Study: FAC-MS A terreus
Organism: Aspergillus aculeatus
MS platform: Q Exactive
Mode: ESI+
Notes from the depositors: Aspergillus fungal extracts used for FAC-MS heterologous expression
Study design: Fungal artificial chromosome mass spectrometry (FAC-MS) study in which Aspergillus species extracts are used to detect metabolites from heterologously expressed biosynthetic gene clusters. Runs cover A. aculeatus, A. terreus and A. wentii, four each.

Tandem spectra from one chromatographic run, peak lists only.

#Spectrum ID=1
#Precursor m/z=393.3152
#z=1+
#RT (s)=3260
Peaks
    69.071 100
    249.164 88
    375.305 78
    251.180 49
    250.172 43
    83.086 33
    157.102 24
    376.309 20
    223.149 17
    209.133 17
    235.149 14
    195.117 12
    175.112 11
    267.175 10
    211.149 10
    57.071 9
    197.133 8
    95.086 8
    221.133 7
    109.102 7
    252.183 7
    291.211 7
    81.071 6
    263.180 6
    305.227 6
    67.055 6
    234.141 5
    159.117 5
    183.117 5
    393.316 5
    125.133 5
    277.195 4
    207.117 4
    107.086 4
    123.117 3
    121.102 3

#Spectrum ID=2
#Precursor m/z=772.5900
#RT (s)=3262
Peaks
    184.074 100
    81.071 22
    67.055 20
    95.086 20
    109.102 12
    93.071 12
    180.139 10
    121.102 9
    135.117 8
    119.086 8
    220.170 8
    597.489 8
    79.055 7
    107.086 7
    91.055 7
    123.117 6
    86.097 6
    105.070 6
    133.101 6
    337.274 6
    149.133 6
    161.133 5
    147.117 5
    317.247 5
    69.071 4
    83.086 4
    261.222 4
    131.086 4
    173.132 4
    598.494 3
    185.077 3
    125.000 3
    97.102 3
    392.185 3
    175.148 3
    263.237 3

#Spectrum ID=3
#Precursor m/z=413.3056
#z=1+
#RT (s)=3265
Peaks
    303.232 100
    69.071 63
    285.222 25
    83.086 24
    95.086 22
    81.071 22
    161.096 21
    109.065 20
    215.143 19
    304.235 18
    133.101 15
    147.081 14
    57.071 13
    187.148 13
    109.102 12
    107.086 11
    159.117 11
    119.086 11
    70.074 10
    93.070 9
    147.117 9
    151.076 8
    173.133 8
    135.117 8
    149.133 8
    292.028 8
    145.102 7
    161.133 5
    192.110 5
    201.128 5
    125.133 5
    257.227 4
    202.798 4
    105.070 4
    73.007 4
    139.076 4

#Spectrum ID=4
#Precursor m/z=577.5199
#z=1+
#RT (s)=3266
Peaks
    95.086 100
    81.071 73
    83.086 56
    109.102 55
    69.071 41
    57.071 41
    67.055 40
    71.086 39
    97.102 37
    121.102 29
    135.117 26
    85.102 25
    123.117 22
    55.055 14
    120.996 14
    577.521 13
    149.133 13
    111.117 12
    137.133 11
    93.071 10
    183.175 9
    107.086 9
    165.164 9
    265.253 8
    79.055 7
    247.242 5
    151.149 5
    96.089 5
    163.148 4
    85.065 4

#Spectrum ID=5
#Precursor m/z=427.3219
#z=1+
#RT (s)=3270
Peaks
    69.071 100
    375.305 59
    81.071 55
    83.086 33
    249.164 33
    251.180 21
    376.309 17
    107.086 17
    95.086 16
    250.172 16
    285.185 15
    109.102 14
    267.175 13
    157.101 13
    409.311 13
    57.071 12
    191.107 12
    427.320 11
    173.096 11
    223.148 11
    121.102 10
    187.112 9
    209.133 8
    119.086 8
    145.101 7
    135.117 7
    211.148 7
    93.070 7
    159.117 7
    67.055 7
    70.074 7
    175.112 6
    147.117 6
    105.070 6
    131.086 6
    133.101 6

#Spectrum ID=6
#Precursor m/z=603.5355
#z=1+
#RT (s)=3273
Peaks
    95.086 100
    81.071 83
    83.086 68
    69.071 62
    109.102 57
    67.055 55
    121.102 54
    97.102 52
    135.117 51
    93.071 25
    107.086 22
    149.133 21
    123.117 19
    79.055 16
    111.117 16
    265.253 15
    247.242 11
    603.536 9
    71.086 9
    57.071 9
    163.148 8
    96.090 7
    111.081 7
    151.148 6
    137.133 6
    165.164 6
    85.102 6
    55.055 5
    122.105 5
    99.081 5
    97.065 5
    136.120 5
    177.164 4
    139.112 4
    153.128 4
    125.096 4

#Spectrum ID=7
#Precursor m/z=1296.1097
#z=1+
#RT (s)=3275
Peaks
    411.327 100
    412.331 15
    393.315 10
    287.201 9
    375.303 7
    353.284 7
    109.102 6
    191.107 6
    269.190 5
    323.128 5
    341.248 5
    315.232 5
    391.191 5
    285.186 4
    201.128 4
    251.180 3
    267.175 3
    392.194 3
    148.994 3
    95.086 3
    410.315 3
    245.154 3

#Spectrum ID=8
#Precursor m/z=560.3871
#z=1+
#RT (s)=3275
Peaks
    403.204 100
    459.267 39
    347.140 22
    404.207 19
    120.996 12
    460.270 12
    217.105 8
    199.112 7
    515.331 7
    95.086 5
    183.175 5
    102.985 5

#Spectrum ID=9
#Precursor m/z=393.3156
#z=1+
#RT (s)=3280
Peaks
    69.071 100
    375.305 83
    249.164 81
    251.180 50
    250.172 40
    83.086 32
    157.101 24
    376.308 20
    223.148 20
    209.133 16
    235.148 14
    175.112 12
    211.148 11
    267.175 11
    393.316 11
    195.117 11
    57.071 11
    197.133 9
    81.071 8
    95.086 8
    109.102 8
    252.183 8
    291.211 8
    221.133 6
    305.226 6
    207.117 6
    268.182 5
    67.055 5
    183.117 5
    263.180 5
    123.117 5
    277.195 5
    234.141 5
    70.074 4
    159.117 4
    107.086 4

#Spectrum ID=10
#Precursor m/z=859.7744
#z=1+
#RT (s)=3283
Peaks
    95.086 100
    81.071 79
    83.086 60
    109.102 49
    97.102 44
    69.071 43
    121.102 40
    67.055 40
    577.519 38
    135.117 36
    265.253 27
    71.086 23
    123.117 22
    149.133 18
    93.071 18
    603.535 16
    111.117 16
    85.102 15
    247.242 12
    107.086 11
    137.133 10
    79.055 10
    239.238 8
    151.148 8
    163.148 7
    578.524 7
    339.290 7
    313.273 6
    165.164 6
    99.081 6
    184.074 5
    125.133 4
    139.112 4
    811.194 3
    177.164 3

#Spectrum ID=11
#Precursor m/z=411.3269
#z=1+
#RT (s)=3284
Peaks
    411.326 100
    69.071 72
    83.086 25
    287.201 18
    109.102 17
    191.107 13
    315.232 12
    285.185 11
    341.247 10
    245.154 9
    269.190 8
    123.117 8
    267.175 8
    393.316 8
    286.193 8
    95.086 7
    57.071 7
    175.112 7
    329.248 6
    125.133 6
    173.096 6
    219.138 6
    179.180 5
    227.143 5
    81.071 5
    327.232 5
    201.128 5
    67.055 4
    323.237 4
    288.204 3
    301.217 3
    213.128 3
    215.143 3
    97.102 3
    233.154 3
    316.236 3

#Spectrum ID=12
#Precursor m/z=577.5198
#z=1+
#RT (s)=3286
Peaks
    95.086 100
    81.071 77
    109.102 58
    83.086 51
    67.055 46
    69.071 42
    71.086 40
    97.102 37
    57.071 34
    121.102 28
    135.117 28
    123.117 25
    85.102 24
    111.117 13
    149.133 12
    93.071 12
    577.519 12
    265.253 12
    55.055 12
    183.175 10
    107.086 9
    120.996 9
    116.071 9
    137.133 8
    79.055 7
    165.164 7
    247.243 7
    70.066 5
    85.066 5
    96.090 4
    163.148 4
    110.105 4
    82.074 4
    239.237 3

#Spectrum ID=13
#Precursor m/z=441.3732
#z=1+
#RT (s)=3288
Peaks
    441.374 100
    255.211 83
    287.237 82
    69.071 75
    95.086 74
    109.102 62
    423.363 58
    135.117 52
    161.096 49
    133.101 48
    81.071 48
    123.117 48
    149.133 40
    273.222 40
    121.101 39
    83.086 39
    147.117 36
    159.117 35
    301.253 34
    405.352 30
    107.086 30
    161.133 29
    173.133 27
    137.133 27
    145.101 26
    99.092 26
    119.086 26
    111.081 25
    269.227 25
    207.175 23
    97.102 22
    125.097 21
    187.148 19
    163.148 12
    177.164 12
    67.055 12

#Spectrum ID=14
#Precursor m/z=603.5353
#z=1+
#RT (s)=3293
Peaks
    95.086 100
    81.071 81
    69.071 63
    83.086 63
    121.102 52
    67.055 52
    135.117 52
    97.102 52
    109.102 50
    149.133 25
    93.071 22
    107.086 22
    123.117 20
    265.253 16
    79.055 15
    111.117 14
    247.242 13
    57.071 10
    71.086 9
    603.536 8
    163.148 8
    55.055 8
    139.112 7
    151.148 7
    111.081 6
    85.102 6
    137.133 6
    165.164 5
    96.089 5
    85.065 5
    82.074 5
    97.065 4
    71.050 4
    153.128 4
    110.105 4
    122.105 4

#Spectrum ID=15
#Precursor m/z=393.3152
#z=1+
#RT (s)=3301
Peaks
    69.071 100
    375.305 72
    249.164 70
    251.180 43
    250.172 31
    83.086 29
    376.308 19
    209.133 17
    223.148 17
    157.101 16
    267.175 13
    57.071 10
    393.316 10
    95.086 10
    175.112 9
    235.148 9
    195.117 9
    252.183 9
    81.071 8
    211.148 8
    197.133 8
    305.227 7
    149.024 7
    109.102 7
    291.211 7
    123.117 6
    183.117 5
    207.117 5
    107.086 5
    150.027 5
    221.133 4
    263.180 4
    268.180 4
    234.141 4
    155.086 4
    227.143 4

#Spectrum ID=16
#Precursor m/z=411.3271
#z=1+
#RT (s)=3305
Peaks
    69.071 100
    411.327 96
    135.081 54
    191.107 42
    83.086 30
    173.096 19
    287.201 16
    109.102 15
    393.316 15
    117.070 15
    93.071 15
    135.117 15
    175.112 14
    189.164 13
    269.190 13
    81.071 13
    95.086 13
    125.133 12
    57.071 12
    107.086 12
    67.055 11
    123.117 10
    267.175 10
    133.101 9
    285.185 9
    315.232 8
    341.247 7
    245.154 7
    215.144 7
    286.191 7
    97.102 7
    161.133 6
    84.090 6
    175.148 6
    227.144 6
    211.149 6

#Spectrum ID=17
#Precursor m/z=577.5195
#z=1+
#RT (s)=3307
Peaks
    95.086 100
    81.071 79
    109.102 58
    83.086 58
    67.055 45
    69.071 45
    57.071 43
    97.102 43
    71.086 42
    121.102 27
    135.117 26
    123.117 26
    85.102 24
    93.071 16
    111.117 14
    107.086 13
    55.055 13
    577.520 11
    149.133 10
    183.175 9
    265.253 8
    137.133 8
    79.055 7
    151.149 7
    120.996 6
    247.242 6
    239.237 5
    99.081 5
    163.148 5

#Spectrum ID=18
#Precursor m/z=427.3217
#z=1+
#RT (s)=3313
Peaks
    69.071 100
    427.322 65
    409.311 45
    83.086 39
    81.071 30
    95.086 19
    391.300 18
    109.102 15
    327.269 14
    410.314 14
    367.299 14
    107.086 13
    267.175 13
    299.238 12
    109.065 12
    57.071 11
    249.164 11
    285.186 10
    301.253 10
    375.305 10
    93.071 10
    147.117 10
    145.102 9
    133.101 9
    135.117 9
    381.316 9
    125.133 8
    119.086 8
    67.055 5
    121.102 5
    255.175 5
    131.086 5
    363.304 5
    292.027 5
    173.096 4
    257.191 4

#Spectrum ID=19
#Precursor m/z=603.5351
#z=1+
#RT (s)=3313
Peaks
    95.086 100
    81.071 91
    83.086 62
    69.071 61
    67.055 59
    97.102 59
    121.102 58
    109.102 53
    135.117 49
    93.071 27
    149.133 21
    123.117 20
    107.086 19
    265.253 16
    111.117 15
    79.055 14
    55.055 14
    247.242 13
    57.071 13
    603.535 9
    71.086 9
    137.133 8
    163.148 7
    85.102 7
    111.081 7
    96.090 7
    139.112 6
    165.164 6
    151.148 5
    84.090 5
    71.050 4
    99.081 4
    177.164 4
    125.096 4
    82.074 4
    153.127 4

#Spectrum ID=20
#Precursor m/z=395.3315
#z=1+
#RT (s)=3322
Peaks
    69.071 100
    83.086 34
    251.180 16
    377.321 13
    211.148 12
    253.195 12
    57.071 11
    81.071 9
    395.332 9
    199.148 8
    293.227 8
    109.102 8
    125.133 7
    95.086 7
    213.164 7
    269.191 7
    197.133 7
    70.074 6
    157.101 6
    307.242 6
    159.117 6
    311.237 5
    107.086 5
    252.183 5
    67.055 5
    185.133 5
    223.148 4
    225.164 4
    237.164 4
    145.101 4
    121.102 4
    376.309 3
    209.133 3
    378.324 3
    55.055 3
    271.206 3

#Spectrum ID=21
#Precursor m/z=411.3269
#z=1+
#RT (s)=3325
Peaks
    411.327 100
    69.071 71
    191.107 26
    83.086 26
    173.096 12
    175.112 12
    393.317 12
    269.191 11
    95.086 10
    109.102 10
    81.070 9
    57.071 9
    351.303 9
    135.081 8
    107.086 8
    133.101 7
    267.174 7
    121.101 6
    365.320 6
    70.074 6
    67.055 6
    159.117 6
    135.117 5
    145.101 5
    93.070 5
    199.148 5
    119.086 5
    147.117 5
    149.133 5
    239.180 5
    123.117 5
    117.070 4
    215.143 4
    187.112 4
    285.186 4
    251.180 3

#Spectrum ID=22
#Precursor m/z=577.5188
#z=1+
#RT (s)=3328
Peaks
    95.086 100
    81.071 75
    83.086 63
    109.102 54
    69.071 47
    57.071 44
    97.102 43
    67.055 37
    71.086 37
    121.102 29
    85.102 28
    123.117 27
    135.117 22
    183.174 19
    577.519 17
    111.117 13
    55.055 12
    265.253 11
    93.071 10
    149.133 9
    107.086 9
    137.133 8
    79.055 7
    120.996 7
    247.242 4
    292.024 4
    165.164 4
    202.798 3
    456.299 3
    148.992 3
    99.081 3
    151.148 3
    299.111 3

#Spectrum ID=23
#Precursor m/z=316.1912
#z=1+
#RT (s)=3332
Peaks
    173.133 100
    201.128 80
    119.086 58
    131.086 20
    173.097 17
    174.136 11
    202.131 10
    172.089 6
    116.071 6
    145.101 5
    120.089 5
    183.117 4
    70.066 3

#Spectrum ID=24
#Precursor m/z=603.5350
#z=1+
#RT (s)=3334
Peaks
    95.086 100
    81.071 84
    69.071 66
    83.086 63
    121.102 58
    97.102 56
    109.102 52
    67.055 50
    135.117 48
    93.071 23
    107.086 22
    55.055 21
    123.117 20
    149.133 20
    265.253 17
    79.055 14
    247.243 14
    111.117 13
    57.071 11
    603.535 9
    71.086 8
    139.112 8
    163.149 8
    137.133 7
    151.149 6
    111.081 6
    125.097 5
    110.105 5
    85.102 5
    456.293 5
    97.066 5
    165.164 5
    99.081 4
    177.164 4

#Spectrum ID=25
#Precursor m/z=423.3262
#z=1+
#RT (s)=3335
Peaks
    69.071 100
    83.086 59
    81.071 38
    265.159 36
    247.149 27
    239.143 22
    109.102 21
    211.148 19
    275.180 18
    97.102 18
    387.305 17
    405.315 16
    95.086 16
    57.071 13
    279.175 12
    261.164 12
    423.326 12
    209.133 11
    317.227 10
    225.128 9
    221.133 8
    223.148 8
    197.133 8
    123.117 8
    293.191 7
    183.117 7
    248.155 7
    377.320 7
    133.102 7
    227.143 6
    55.055 6
    121.102 6
    173.096 6
    191.107 6
    157.102 6
    67.055 5

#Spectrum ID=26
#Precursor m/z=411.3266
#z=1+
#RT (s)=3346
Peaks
    69.071 100
    411.327 51
    83.086 34
    393.316 28
    81.071 23
    107.086 20
    95.086 18
    269.190 18
    175.112 16
    191.107 15
    109.102 15
    173.096 13
    267.175 12
    375.305 12
    251.180 12
    121.102 11
    185.133 11
    145.101 11
    147.117 11
    199.149 10
    93.071 10
    57.071 10
    133.102 10
    161.133 9
    213.164 9
    135.117 9
    119.086 9
    123.117 8
    149.133 8
    159.117 8
    131.086 8
    157.101 8
    211.148 8
    197.133 8
    115.076 8
    249.164 7

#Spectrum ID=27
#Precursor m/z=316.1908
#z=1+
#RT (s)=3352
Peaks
    173.133 100
    201.128 79
    119.086 59
    131.086 19
    173.096 18
    174.136 13
    202.131 11
    145.101 6
    116.071 5
    172.088 4
    120.089 4
    183.117 3

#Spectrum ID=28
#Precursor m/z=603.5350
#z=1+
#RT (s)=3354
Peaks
    95.086 100
    81.071 86
    83.086 63
    121.102 59
    67.055 58
    69.071 57
    135.117 54
    109.102 54
    97.102 51
    55.055 25
    107.086 24
    149.133 23
    93.071 21
    111.117 19
    265.253 18
    123.117 17
    79.055 15
    247.242 13
    57.071 13
    71.086 11
    163.148 10
    111.081 8
    603.534 5
    151.148 5
    96.089 5
    137.133 4
    202.800 4
    139.112 4
    148.994 4
    165.164 4
    456.293 4
    99.081 4
    73.007 3
    292.039 3
    153.128 3
    85.102 3

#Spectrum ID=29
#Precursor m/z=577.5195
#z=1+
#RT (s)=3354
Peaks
    95.086 100
    81.071 72
    109.102 62
    83.086 48
    67.055 46
    57.071 44
    97.102 43
    69.071 42
    71.086 39
    121.102 31
    183.175 28
    85.102 27
    123.117 24
    135.117 20
    55.055 9
    149.133 9
    148.994 8
    111.117 7
    456.301 7
    202.796 7
    107.086 7
    165.164 6
    73.007 6
    110.105 6
    79.055 6
    265.253 5
    292.023 5
    529.396 5
    292.036 5
    377.927 5
    464.152 4
    181.906 4
    50.066 4
    294.808 4
    82.074 4
    137.132 4

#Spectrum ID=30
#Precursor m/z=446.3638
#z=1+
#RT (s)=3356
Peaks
    377.320 100
    69.071 25
    378.324 25
    159.117 24
    157.101 16
    107.086 12
    81.071 10
    171.117 9
    95.086 9
    83.086 7
    109.102 7
    175.112 7
    121.102 6
    93.071 6
    173.096 6
    149.133 6
    135.117 5
    191.107 5
    161.096 4
    123.117 4
    133.102 4
    253.195 4
    97.102 4
    147.117 4
    161.133 4
    163.149 4
    119.086 3
    145.101 3
    67.055 3
    104.108 3
    105.070 3
    57.071 3
    197.133 3
    251.180 3
    131.086 3
    199.148 3

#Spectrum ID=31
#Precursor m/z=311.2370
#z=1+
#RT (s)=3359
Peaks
    311.237 100
    293.226 49
    251.180 13
    95.086 12
    202.798 6
    185.133 6
    109.102 5
    145.101 5
    91.055 5
    148.992 4
    173.133 4
    73.006 4
    292.034 4
    125.096 4
    121.101 4
    122.107 3
    96.871 3
    133.101 3
    119.086 3
    228.879 3
    101.060 3
    211.148 3
    122.152 3
    97.065 3
    83.086 3
    147.081 3
    107.086 3
    93.944 3
    114.071 3

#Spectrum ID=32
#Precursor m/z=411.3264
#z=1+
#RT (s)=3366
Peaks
    69.071 100
    411.327 52
    83.086 34
    107.086 22
    393.316 22
    191.107 21
    81.071 20
    95.086 17
    173.096 16
    175.112 14
    109.102 14
    121.102 12
    269.191 12
    287.201 12
    57.071 11
    147.117 10
    251.180 10
    145.101 10
    133.101 10
    135.117 9
    93.071 9
    119.086 9
    267.175 8
    123.117 8
    125.133 7
    159.117 7
    199.148 7
    67.055 7
    187.112 6
    135.081 6
    149.133 6
    97.102 6
    213.164 6
    161.133 6
    375.305 6
    197.133 6

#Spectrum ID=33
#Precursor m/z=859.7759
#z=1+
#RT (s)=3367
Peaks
    95.086 100
    81.071 76
    109.102 58
    83.086 55
    69.071 47
    97.102 44
    67.055 42
    121.102 38
    135.117 36
    577.520 35
    71.086 29
    123.117 25
    265.253 24
    149.133 19
    111.117 16
    247.242 16
    603.536 15
    93.071 15
    85.102 15
    107.086 14
    313.273 10
    137.133 10
    79.055 10
    578.522 9
    163.148 8
    151.148 8
    239.237 7
    165.164 7
    85.066 5
    529.500 5
    604.539 5
    139.112 5
    99.081 4
    111.081 4
    177.164 4
    339.289 4

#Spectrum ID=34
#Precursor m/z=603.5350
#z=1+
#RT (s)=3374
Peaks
    95.086 100
    81.071 91
    83.086 75
    69.071 63
    97.102 57
    121.102 55
    109.102 53
    67.055 51
    135.117 50
    93.070 23
    149.133 22
    107.086 21
    55.055 18
    265.253 18
    111.117 17
    247.242 16
    79.055 16
    123.117 15
    71.086 11
    163.148 10
    57.071 10
    165.164 7
    96.090 6
    110.105 6
    151.148 5
    85.102 5
    137.133 5
    150.136 5
    603.534 3

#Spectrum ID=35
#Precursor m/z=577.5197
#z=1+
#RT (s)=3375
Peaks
    95.086 100
    81.071 75
    109.102 59
    83.086 52
    69.071 47
    57.071 44
    67.055 43
    71.086 39
    97.102 38
    121.102 29
    135.117 29
    123.117 24
    85.102 23
    183.175 14
    265.253 13
    93.071 13
    111.117 12
    107.086 12
    149.133 12
    55.055 12
    577.519 11
    79.055 10
    247.243 6
    239.237 6
    99.081 6
    137.133 6
    165.164 5
    110.105 5

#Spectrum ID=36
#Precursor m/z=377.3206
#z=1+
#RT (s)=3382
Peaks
    377.320 100
    69.071 95
    157.101 45
    159.117 41
    83.086 32
    251.180 22
    253.195 19
    81.071 19
    252.188 13
    171.117 13
    183.117 11
    197.133 10
    57.071 9
    293.227 9
    109.102 9
    211.148 8
    95.086 8
    199.148 8
    67.055 7
    149.133 7
    107.086 6
    185.133 6
    155.086 6
    225.164 6
    121.102 6
    123.117 6
    125.133 5
    135.117 5
    213.164 5
    223.149 4
    209.133 4
    307.242 4
    158.105 3
    237.164 3
    93.070 3
    160.120 3

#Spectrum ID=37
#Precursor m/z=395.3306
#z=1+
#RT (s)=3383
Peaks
    69.071 100
    83.086 34
    251.180 17
    253.195 13
    211.148 12
    377.321 12
    199.148 10
    57.071 9
    293.227 9
    213.164 9
    81.071 7
    395.331 7
    125.133 7
    109.102 6
    95.086 6
    269.190 6
    307.242 5
    311.237 5
    225.164 5
    67.055 5
    197.133 5
    157.101 5
    185.133 5
    159.117 5
    223.149 4
    171.117 4
    237.164 4
    121.101 3
    209.133 3
    107.086 3
    229.159 3

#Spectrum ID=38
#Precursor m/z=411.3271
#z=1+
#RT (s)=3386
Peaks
    69.071 100
    411.327 41
    191.107 40
    83.086 35
    393.316 23
    81.071 22
    173.096 20
    95.086 17
    175.112 16
    107.086 15
    109.102 15
    57.071 14
    135.081 13
    269.191 13
    145.101 13
    135.117 10
    133.101 10
    159.117 9
    93.071 9
    251.180 9
    394.319 9
    147.117 9
    267.175 9
    287.201 8
    119.086 8
    121.102 7
    123.117 7
    199.148 7
    125.133 6
    187.112 6
    157.101 6
    211.148 6
    215.143 6
    97.102 6
    149.133 6
    227.143 6

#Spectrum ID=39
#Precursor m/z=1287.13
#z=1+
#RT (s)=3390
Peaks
    401.342 100
    402.346 37
    383.331 18
    365.320 9
    95.086 8
    175.112 7
    384.335 5
    109.102 4
    121.102 4
    403.349 4
    135.117 4
    603.536 3

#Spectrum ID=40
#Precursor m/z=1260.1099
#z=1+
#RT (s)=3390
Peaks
    401.342 100
    383.331 17
    402.345 14
    365.320 9
    95.086 6
    109.102 4
    292.029 4
    175.112 4
